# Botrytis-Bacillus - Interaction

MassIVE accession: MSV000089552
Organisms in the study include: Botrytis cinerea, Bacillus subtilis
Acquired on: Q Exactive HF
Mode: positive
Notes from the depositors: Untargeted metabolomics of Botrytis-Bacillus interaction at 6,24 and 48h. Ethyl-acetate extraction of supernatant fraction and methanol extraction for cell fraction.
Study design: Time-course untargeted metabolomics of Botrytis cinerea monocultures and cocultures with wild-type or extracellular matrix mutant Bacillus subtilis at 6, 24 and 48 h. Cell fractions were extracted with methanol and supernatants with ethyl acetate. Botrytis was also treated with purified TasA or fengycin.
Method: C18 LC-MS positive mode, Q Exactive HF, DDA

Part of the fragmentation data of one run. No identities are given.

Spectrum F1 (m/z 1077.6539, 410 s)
75.0928[169] 85.0288[413] 97.0282[183] 224.1274[307] 437.1281[178] 509.1496[588] 525.1407[323] 527.1562[298] 567.1914[642] 807.3971[3593] 835.4286[1919] 1077.6548[9999]

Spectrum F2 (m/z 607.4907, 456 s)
303.3214[720] 420.5061[496] 519.9861[547] 607.4913[9999]

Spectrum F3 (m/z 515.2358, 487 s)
73.9729[335] 124.9384[488] 198.9743[9999] 215.0485[416] 216.9849[516] 303.3171[854] 303.3511[439] 423.1884[7011] 515.2360[1505]

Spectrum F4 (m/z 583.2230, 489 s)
124.9378[408] 151.1365[268] 164.9292[424] 198.9743[9999] 198.9951[469] 216.9850[636] 219.2595[1897] 303.3192[386] 423.1886[7509] 460.1398[313] 515.2357[5244] 527.6011[294]

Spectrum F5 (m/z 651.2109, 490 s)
53.0834[437] 164.9296[552] 189.1897[619] 198.9743[9999] 208.0548[542] 216.9865[508] 224.1228[1499] 246.0207[460] 423.1289[734] 423.1882[8290] 515.2355[6611]

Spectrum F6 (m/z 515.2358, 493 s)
124.9380[575] 167.9965[355] 198.9743[9999] 212.2134[382] 216.9846[526] 301.8093[379] 311.7486[451] 329.9101[344] 423.1882[7079] 444.2238[442] 451.4500[354] 515.2350[2348]

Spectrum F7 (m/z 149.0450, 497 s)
51.9820[1238] 73.0473[5131] 75.0269[2804] 91.0577[9999] 93.0372[3062] 100.8531[1201] 120.9207[1429] 121.0286[5326] 121.0380[1426] 149.0451[4828]

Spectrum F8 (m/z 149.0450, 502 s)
65.0394[1686] 65.0628[1984] 72.9378[2842] 73.0474[7237] 75.0268[4031] 91.0578[9999] 93.0373[5184] 107.9061[1922] 116.9725[1728] 121.0285[4674] 131.9750[1870] 132.9666[2268] 149.0453[6669]

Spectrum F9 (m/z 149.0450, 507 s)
73.0475[5178] 75.0270[2150] 91.0578[9999] 93.0371[6347] 107.9062[1854] 113.9641[2035] 121.0282[4241] 121.0392[1567] 121.9657[2046] 131.9751[1894] 143.9269[1427] 149.0452[5346]

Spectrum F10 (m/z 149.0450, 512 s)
72.9378[1301] 73.0473[4685] 75.0266[2568] 91.0579[9999] 93.0368[4528] 107.9058[2558] 113.9640[1609] 115.9710[2031] 121.0285[3152] 121.0382[1199] 131.9737[2136] 138.9863[1169] 143.9272[1920] 149.0449[4272]

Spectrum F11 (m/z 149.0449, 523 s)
73.0473[3856] 75.0268[2816] 79.9495[1321] 90.9488[1182] 91.0579[9999] 93.0371[4278] 107.9062[3594] 113.9637[994] 115.9703[3335] 116.9659[1664] 121.0286[2536] 131.9744[1408] 143.9274[2094] 149.0442[4912]

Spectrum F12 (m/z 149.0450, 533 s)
73.0473[3608] 75.0269[2052] 89.9679[1087] 91.0580[9999] 93.0373[4973] 107.9062[3073] 115.9703[3415] 116.9665[2025] 121.0291[4587] 121.0384[1384] 125.9166[1410] 138.9867[1388] 143.9275[2018] 149.0448[4187]

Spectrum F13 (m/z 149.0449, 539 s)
73.0474[4874] 75.0266[3010] 91.0579[9999] 93.0373[5379] 107.9062[2151] 115.9701[3170] 115.9919[1082] 116.9666[1609] 121.0288[2116] 125.9167[1382] 135.1436[1010] 138.9860[1711] 143.9270[2049] 149.0449[6489]

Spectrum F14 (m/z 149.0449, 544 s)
73.0473[3481] 75.0265[2125] 91.0578[9999] 93.0370[4987] 100.0472[1007] 107.9068[1975] 115.9704[2416] 116.9656[1542] 121.0290[4465] 138.9859[1432] 143.9273[1791] 149.0447[4736]

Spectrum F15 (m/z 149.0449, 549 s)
73.0474[4506] 75.0268[2355] 91.0580[9999] 93.0371[4453] 115.9707[2951] 116.9667[1597] 121.0285[2138] 121.0396[1426] 133.0138[1188] 138.9870[1074] 149.0450[5805]

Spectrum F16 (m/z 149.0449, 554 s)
66.0556[792] 73.0476[4101] 75.0269[2575] 79.9492[1084] 91.0580[9999] 93.0374[5449] 107.9063[1178] 115.9703[2237] 116.9665[1319] 121.0288[2807] 125.9156[917] 126.8662[918] 149.0449[3654]

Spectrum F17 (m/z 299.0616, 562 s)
91.0578[417] 217.1943[313] 220.1975[878] 220.2267[296] 266.9981[680] 268.9973[528] 281.0518[794] 283.0284[2276] 285.0274[1199] 285.0600[375] 299.0617[9999]

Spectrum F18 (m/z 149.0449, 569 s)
73.0474[3696] 75.0269[2551] 87.1072[887] 91.0580[9999] 93.0369[3801] 107.9060[953] 115.9706[1549] 116.9663[1091] 121.0284[3659] 138.9859[1437] 149.0446[6303]

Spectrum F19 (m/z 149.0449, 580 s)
65.0393[1031] 73.0474[4794] 75.0268[3137] 91.0578[9999] 93.0372[5068] 115.9703[1377] 116.9660[939] 121.0286[3071] 121.0646[816] 131.0325[1003] 149.0442[5371]

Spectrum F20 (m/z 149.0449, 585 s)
65.0394[966] 73.0476[4050] 75.0268[1864] 91.0580[9999] 93.0375[4350] 115.9706[1682] 121.0285[1857] 121.0659[802] 138.9855[787] 149.0448[4306]

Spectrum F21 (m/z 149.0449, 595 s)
73.0473[4118] 75.0268[2210] 91.0580[9999] 93.0369[3156] 107.9061[1109] 115.9701[1869] 116.9666[938] 121.0286[2101] 126.9985[663] 149.0446[6015]
